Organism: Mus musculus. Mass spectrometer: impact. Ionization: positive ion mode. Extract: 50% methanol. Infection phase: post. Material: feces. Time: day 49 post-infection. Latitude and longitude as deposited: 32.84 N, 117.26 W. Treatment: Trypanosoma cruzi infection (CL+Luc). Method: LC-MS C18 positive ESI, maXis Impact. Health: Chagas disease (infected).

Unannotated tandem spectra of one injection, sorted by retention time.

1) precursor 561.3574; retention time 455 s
103.044: 8, 103.081: 11, 115.080: 6, 117.096: 15, 131.075: 71, 132.078: 6, 175.138: 7, 194.114: 8, 259.135: 8, 327.187: 7, 389.209: 9, 447.258: 6, 496.331: 10, 496.845: 8, 525.331: 100, 525.838: 69, 526.334: 15, 526.836: 11, 532.339: 8, 532.848: 13, 549.327: 8, 559.405: 8

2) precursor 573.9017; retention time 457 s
87.049: 44, 99.086: 30, 103.044: 32, 108.092: 26, 115.078: 19, 117.095: 100, 131.072: 17, 133.066: 15, 157.126: 25, 161.084: 15, 175.138: 84, 219.126: 15, 226.080: 21, 233.176: 34, 276.069: 35, 317.161: 16, 371.246: 14, 375.202: 56, 433.242: 38, 487.322: 15, 491.282: 36, 492.286: 26, 536.322: 15, 540.354: 22, 547.362: 76, 547.871: 31, 549.321: 28, 550.332: 22

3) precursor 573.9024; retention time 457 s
59.059: 16, 87.051: 28, 99.085: 35, 103.044: 55, 117.095: 100, 131.076: 22, 157.108: 15, 157.128: 32, 175.135: 84, 186.128: 16, 233.177: 30, 276.069: 65, 291.226: 15, 313.202: 45, 317.161: 42, 331.207: 20, 371.240: 21, 375.202: 55, 389.253: 31, 429.280: 16, 433.242: 63, 434.249: 17, 487.320: 17, 491.280: 53, 536.844: 16, 540.355: 28, 547.364: 66, 547.868: 48, 548.372: 19, 549.325: 54, 550.325: 18, 570.861: 18, 572.332: 18

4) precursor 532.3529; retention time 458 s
131.074: 25, 201.097: 4, 313.197: 4, 327.184: 5, 447.297: 4, 461.269: 4, 496.332: 100, 496.834: 61, 497.337: 8

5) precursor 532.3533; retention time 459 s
117.097: 30, 131.075: 42, 371.239: 8, 390.259: 9, 496.334: 100, 496.831: 92, 497.335: 15, 497.838: 11, 505.337: 11

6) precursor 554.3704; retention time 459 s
87.049: 38, 99.085: 24, 103.082: 21, 115.081: 24, 117.095: 65, 131.078: 35, 233.178: 19, 331.174: 41, 389.226: 24, 505.296: 33, 518.355: 37, 525.349: 100, 525.858: 73

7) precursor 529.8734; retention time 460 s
87.049: 10, 117.096: 12, 131.075: 24, 175.143: 9, 255.152: 8, 389.253: 12, 496.332: 100, 496.834: 31, 497.340: 13

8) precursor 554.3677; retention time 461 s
99.085: 24, 117.097: 54, 175.137: 44, 313.201: 22, 331.172: 23, 331.206: 16, 371.210: 16, 389.216: 24, 389.258: 20, 447.258: 38, 505.323: 18, 525.358: 100, 525.859: 54, 526.349: 21

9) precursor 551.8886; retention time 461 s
87.049: 29, 108.090: 28, 115.080: 22, 117.096: 61, 131.073: 37, 157.130: 28, 175.137: 47, 233.177: 22, 313.201: 22, 331.176: 28, 389.216: 43, 389.252: 41, 447.259: 46, 448.261: 29, 487.320: 27, 505.311: 37, 525.355: 100, 525.855: 61

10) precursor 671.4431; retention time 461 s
103.079: 11, 117.096: 9, 131.074: 100, 132.078: 8, 133.089: 11, 147.070: 12, 175.138: 11, 189.114: 14, 247.160: 9, 493.302: 9, 635.417: 64, 635.919: 49, 636.426: 11, 642.426: 10

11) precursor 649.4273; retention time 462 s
87.050: 7, 103.043: 7, 103.081: 19, 117.098: 8, 131.074: 87, 133.091: 7, 175.137: 9, 189.117: 10, 193.116: 7, 327.184: 8, 507.309: 7, 545.366: 7, 613.406: 100, 613.911: 55, 614.409: 23, 614.906: 11, 645.886: 10, 646.386: 7, 647.434: 7

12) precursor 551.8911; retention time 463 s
115.082: 23, 117.058: 26, 117.096: 57, 131.077: 59, 157.102: 29, 175.099: 22, 175.138: 50, 252.131: 25, 331.175: 35, 389.220: 71, 447.260: 61, 448.259: 22, 505.297: 54, 525.357: 100, 525.854: 48, 526.357: 32

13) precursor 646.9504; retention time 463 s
103.079: 19, 117.096: 16, 131.075: 100, 175.137: 13, 176.138: 8, 189.117: 10, 233.182: 9, 613.408: 45, 613.910: 38, 614.408: 20, 645.405: 12

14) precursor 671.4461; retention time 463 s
89.065: 17, 117.095: 55, 131.074: 100, 157.127: 16, 175.138: 62, 176.142: 23, 186.128: 26, 189.123: 15, 233.178: 30, 333.157: 16, 635.418: 76, 635.920: 32, 642.928: 17, 669.416: 15

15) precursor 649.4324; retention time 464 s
103.043: 19, 103.079: 21, 117.096: 70, 131.074: 100, 175.135: 47, 186.132: 14, 189.114: 21, 233.178: 16, 313.209: 16, 335.261: 37, 371.240: 20, 385.215: 14, 389.261: 15, 613.406: 96, 613.907: 35, 614.402: 27, 614.914: 15, 620.422: 26, 620.918: 22, 647.452: 19

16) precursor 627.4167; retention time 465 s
89.064: 11, 103.081: 11, 117.094: 48, 131.075: 100, 175.138: 38, 186.127: 12, 233.182: 25, 535.320: 11, 591.391: 93, 591.896: 44, 592.402: 16, 598.400: 11, 623.870: 14

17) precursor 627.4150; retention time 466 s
87.049: 17, 99.084: 23, 103.043: 26, 115.080: 22, 117.096: 100, 131.074: 30, 157.123: 27, 175.137: 93, 186.130: 15, 233.179: 30, 303.139: 13, 313.206: 15, 314.205: 12, 317.179: 36, 348.289: 14, 361.187: 25, 371.245: 19, 389.253: 35, 419.232: 26, 447.290: 12, 477.267: 16, 505.332: 13, 535.312: 17, 591.384: 45, 591.899: 26, 592.388: 15, 593.352: 23, 598.402: 38, 598.901: 25, 599.407: 22, 625.399: 13

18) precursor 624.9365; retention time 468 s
59.058: 4, 87.048: 7, 99.085: 4, 103.044: 11, 115.079: 5, 117.095: 22, 131.075: 6, 157.109: 5, 157.126: 6, 175.136: 19, 186.126: 10, 205.110: 5, 233.179: 13, 255.163: 6, 291.217: 5, 313.206: 5, 361.187: 6, 371.238: 4, 389.259: 5, 419.223: 10, 447.292: 6, 477.274: 8, 477.990: 7, 535.303: 8, 540.004: 10, 558.018: 5, 591.396: 4, 591.888: 5, 593.354: 4, 598.399: 7, 598.905: 11, 621.914: 5, 622.030: 100, 623.035: 16

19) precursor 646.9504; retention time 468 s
87.050: 15, 99.083: 18, 103.045: 34, 108.091: 38, 115.079: 14, 117.096: 100, 131.073: 13, 157.108: 13, 157.127: 22, 163.102: 14, 175.137: 86, 176.138: 21, 186.124: 15, 209.103: 13, 233.179: 53, 291.219: 18, 313.201: 14, 331.213: 15, 347.169: 19, 389.251: 28, 405.210: 26, 447.300: 15, 463.254: 26, 521.306: 17, 579.336: 19, 580.339: 14, 620.410: 36, 620.912: 32, 621.418: 16, 637.389: 28, 638.383: 16, 643.430: 29, 643.925: 18

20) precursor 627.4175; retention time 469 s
87.048: 27, 99.085: 18, 103.043: 44, 108.091: 13, 115.079: 28, 117.096: 100, 118.099: 14, 131.075: 15, 147.069: 23, 157.126: 29, 175.136: 61, 186.126: 14, 205.110: 24, 233.177: 35, 303.145: 36, 313.204: 31, 331.211: 21, 361.184: 40, 389.252: 22, 419.226: 37, 420.236: 14, 447.300: 16, 477.271: 41, 478.277: 22, 505.337: 12, 535.312: 47, 593.347: 36, 598.401: 63, 598.899: 33, 599.404: 15

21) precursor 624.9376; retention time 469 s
87.048: 5, 99.084: 5, 103.043: 7, 108.092: 4, 115.078: 5, 117.095: 33, 118.099: 4, 147.070: 7, 157.108: 8, 175.137: 21, 205.112: 6, 233.179: 15, 303.146: 4, 331.212: 6, 361.180: 8, 371.243: 5, 389.252: 7, 390.259: 6, 393.973: 4, 419.227: 10, 477.266: 9, 477.991: 4, 487.323: 6, 535.310: 8, 540.008: 10, 558.030: 5, 591.394: 4, 593.351: 13, 598.388: 5, 598.901: 12, 621.415: 6, 621.923: 4, 622.030: 100, 623.033: 21

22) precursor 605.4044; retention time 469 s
87.047: 39, 99.086: 39, 103.044: 57, 108.091: 32, 115.079: 24, 117.096: 83, 157.108: 19, 157.127: 47, 161.085: 21, 165.094: 100, 175.137: 78, 176.142: 17, 186.130: 16, 233.177: 25, 255.161: 18, 313.201: 27, 317.156: 28, 375.203: 40, 389.254: 28, 433.241: 35, 447.291: 17, 491.283: 46, 549.324: 43, 550.338: 17, 569.374: 18, 576.384: 55, 576.892: 46, 602.353: 15, 602.389: 16, 603.043: 14, 603.407: 16

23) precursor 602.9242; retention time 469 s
59.054: 9, 81.035: 10, 87.050: 26, 99.085: 28, 101.102: 12, 103.045: 48, 108.092: 33, 115.085: 10, 117.095: 100, 131.076: 11, 157.109: 25, 165.094: 21, 175.137: 50, 186.128: 19, 219.125: 9, 233.180: 25, 255.160: 17, 313.201: 19, 317.157: 19, 331.210: 17, 375.200: 38, 389.269: 13, 433.237: 27, 447.288: 11, 491.280: 26, 492.288: 9, 549.327: 26, 569.372: 11, 576.392: 40, 576.893: 24, 600.380: 10, 601.360: 20

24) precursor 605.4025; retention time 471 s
99.086: 22, 103.043: 37, 108.090: 24, 117.095: 81, 157.105: 32, 157.125: 39, 161.087: 25, 165.095: 100, 175.137: 83, 233.179: 39, 255.157: 23, 299.144: 21, 313.201: 23, 317.156: 26, 331.211: 18, 375.201: 61, 389.256: 33, 429.286: 17, 433.241: 61, 447.295: 19, 491.279: 38, 505.335: 21, 549.322: 56, 550.322: 20, 569.879: 21, 576.389: 51, 576.890: 36, 602.046: 19, 603.408: 24

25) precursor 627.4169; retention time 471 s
81.037: 33, 99.086: 44, 103.044: 59, 117.096: 100, 118.098: 29, 131.076: 43, 147.069: 31, 157.108: 52, 175.135: 78, 186.128: 33, 205.113: 41, 233.181: 35, 279.232: 48, 303.139: 37, 313.202: 58, 331.211: 35, 343.175: 31, 361.190: 48, 389.255: 66, 419.230: 91, 447.297: 35, 477.270: 70, 478.273: 63, 485.276: 25, 503.312: 30, 535.315: 72, 563.378: 41, 593.355: 82, 598.395: 68, 598.908: 43

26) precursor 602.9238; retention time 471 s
87.050: 24, 99.085: 21, 103.044: 73, 115.080: 46, 117.095: 67, 118.098: 22, 151.081: 15, 157.108: 31, 157.126: 51, 161.088: 38, 165.094: 36, 175.137: 100, 233.179: 60, 291.219: 20, 313.197: 27, 317.163: 21, 371.242: 27, 375.199: 50, 389.253: 21, 429.281: 19, 433.244: 68, 447.297: 25, 473.273: 16, 491.287: 40, 549.328: 35, 576.390: 66, 576.894: 38, 577.386: 18, 601.355: 19

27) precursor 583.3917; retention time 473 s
87.049: 24, 99.085: 59, 108.092: 24, 115.080: 33, 117.096: 77, 145.090: 32, 157.129: 62, 175.136: 100, 233.177: 56, 389.212: 34, 389.245: 26, 547.348: 24, 554.379: 57, 554.874: 47, 555.380: 51, 563.343: 26

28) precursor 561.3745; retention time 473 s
87.048: 15, 99.087: 14, 117.097: 23, 131.076: 23, 230.123: 15, 233.178: 16, 403.233: 13, 525.353: 100, 525.854: 86, 526.358: 17, 558.023: 29, 558.363: 62, 558.694: 43, 559.033: 36, 559.379: 23

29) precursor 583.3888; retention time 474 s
87.046: 26, 115.082: 22, 117.058: 30, 117.097: 100, 131.075: 36, 175.134: 50, 233.177: 31, 252.126: 17, 255.162: 30, 331.175: 23, 371.247: 18, 389.225: 45, 447.261: 30, 448.267: 20, 505.299: 46, 506.293: 17, 545.367: 26, 554.376: 95, 554.878: 95, 555.376: 39, 563.345: 37

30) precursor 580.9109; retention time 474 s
99.085: 22, 115.079: 17, 117.059: 15, 117.096: 61, 131.074: 26, 157.112: 16, 157.128: 34, 175.101: 17, 175.137: 27, 186.109: 14, 186.129: 14, 233.144: 14, 233.176: 18, 313.199: 14, 331.179: 34, 371.241: 14, 389.216: 37, 447.260: 54, 505.298: 33, 506.297: 15, 554.370: 100, 554.875: 39, 563.343: 21

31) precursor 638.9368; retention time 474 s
117.096: 22, 131.075: 100, 157.129: 13, 175.138: 14, 189.117: 14, 193.118: 11, 576.374: 14, 599.406: 14, 605.388: 82, 605.896: 47, 606.391: 17, 635.417: 28, 635.923: 13, 636.421: 14

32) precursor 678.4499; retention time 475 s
103.082: 22, 117.096: 13, 131.076: 100, 132.079: 11, 175.135: 20, 193.119: 11, 389.257: 11, 459.269: 12, 642.377: 11, 642.425: 54, 642.925: 53, 643.435: 16, 675.398: 16

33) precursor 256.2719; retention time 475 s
74.067: 18, 88.081: 100, 100.081: 22, 102.096: 85, 116.111: 21, 130.126: 24

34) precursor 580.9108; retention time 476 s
115.079: 23, 117.060: 67, 117.095: 100, 131.077: 32, 175.138: 49, 176.141: 33, 233.176: 27, 255.164: 31, 313.199: 23, 331.206: 31, 371.242: 32, 389.214: 65, 389.254: 29, 447.257: 94, 447.308: 24, 448.267: 35, 505.299: 28, 554.369: 66, 554.882: 92, 555.384: 33, 563.342: 47, 579.343: 27

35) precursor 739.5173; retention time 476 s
86.102: 21, 87.049: 4, 99.086: 4, 115.079: 3, 116.075: 22, 117.095: 10, 120.084: 19, 131.076: 2, 157.125: 4, 175.135: 8, 233.170: 9, 234.171: 2, 261.162: 3, 263.143: 29, 264.147: 5, 336.292: 3, 346.276: 6, 347.272: 4, 364.286: 6, 380.242: 3, 389.253: 5, 431.371: 2, 438.287: 3, 448.299: 2, 459.359: 31, 460.359: 6, 467.311: 2, 477.368: 6, 563.383: 3, 621.409: 4, 624.442: 5, 653.370: 2, 711.410: 4, 736.472: 6, 737.484: 100, 737.991: 88

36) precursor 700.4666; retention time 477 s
87.050: 11, 99.085: 13, 103.044: 15, 103.079: 10, 117.095: 100, 133.092: 11, 157.107: 29, 158.079: 17, 175.137: 46, 184.074: 22, 186.127: 30, 206.140: 11, 233.178: 41, 255.161: 18, 313.201: 25, 331.208: 15, 333.160: 26, 371.244: 12, 389.256: 27, 391.200: 22, 429.282: 15, 447.306: 13, 449.242: 20, 507.282: 34, 565.324: 24, 623.360: 27, 664.417: 13, 671.449: 25, 671.948: 11, 681.412: 16

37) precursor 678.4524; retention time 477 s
87.049: 31, 99.085: 38, 103.044: 34, 108.090: 18, 115.078: 17, 117.095: 100, 131.073: 23, 157.107: 16, 157.127: 18, 175.137: 87, 186.130: 18, 233.181: 51, 255.157: 15, 291.222: 14, 313.204: 28, 331.213: 19, 347.173: 21, 389.250: 39, 405.214: 23, 447.296: 28, 463.258: 21, 505.329: 22, 521.290: 22, 579.328: 29, 637.387: 23, 642.426: 21, 642.930: 33, 649.413: 15, 649.934: 18, 650.437: 14

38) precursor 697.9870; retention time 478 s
81.038: 10, 87.049: 14, 99.085: 12, 103.044: 33, 103.083: 8, 108.090: 15, 115.080: 9, 117.095: 100, 131.073: 14, 133.090: 11, 137.110: 11, 147.063: 11, 157.112: 17, 157.127: 18, 175.137: 50, 186.128: 18, 233.177: 34, 255.161: 12, 291.219: 11, 313.205: 10, 315.140: 9, 331.213: 14, 333.152: 21, 371.238: 14, 389.252: 16, 392.198: 11, 449.243: 17, 507.283: 19, 565.324: 20, 623.357: 18, 624.367: 12, 664.436: 12, 671.937: 10, 681.403: 22, 694.464: 24, 694.968: 9

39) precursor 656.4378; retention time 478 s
81.038: 27, 87.050: 22, 99.086: 53, 103.042: 18, 108.090: 24, 117.095: 100, 118.099: 15, 131.074: 61, 137.110: 19, 157.106: 23, 157.127: 24, 175.137: 87, 186.131: 13, 233.176: 38, 255.158: 30, 256.165: 15, 361.185: 21, 389.257: 17, 419.228: 34, 443.268: 14, 477.273: 31, 487.329: 13, 535.313: 20, 596.059: 15, 620.416: 53, 620.926: 35, 627.421: 33, 627.931: 22, 628.932: 13, 651.389: 20

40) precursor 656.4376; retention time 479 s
81.036: 13, 87.049: 11, 99.087: 20, 103.042: 18, 108.092: 30, 117.095: 100, 119.076: 13, 131.075: 35, 137.112: 10, 147.107: 11, 157.127: 18, 175.136: 40, 176.140: 10, 186.127: 21, 215.152: 11, 233.179: 26, 255.161: 17, 313.202: 21, 331.213: 17, 361.185: 26, 371.247: 11, 389.253: 15, 419.228: 27, 420.231: 12, 429.287: 15, 447.292: 16, 477.270: 36, 593.355: 33, 620.411: 11, 620.911: 15, 627.422: 28, 627.921: 23, 651.391: 31, 653.399: 12
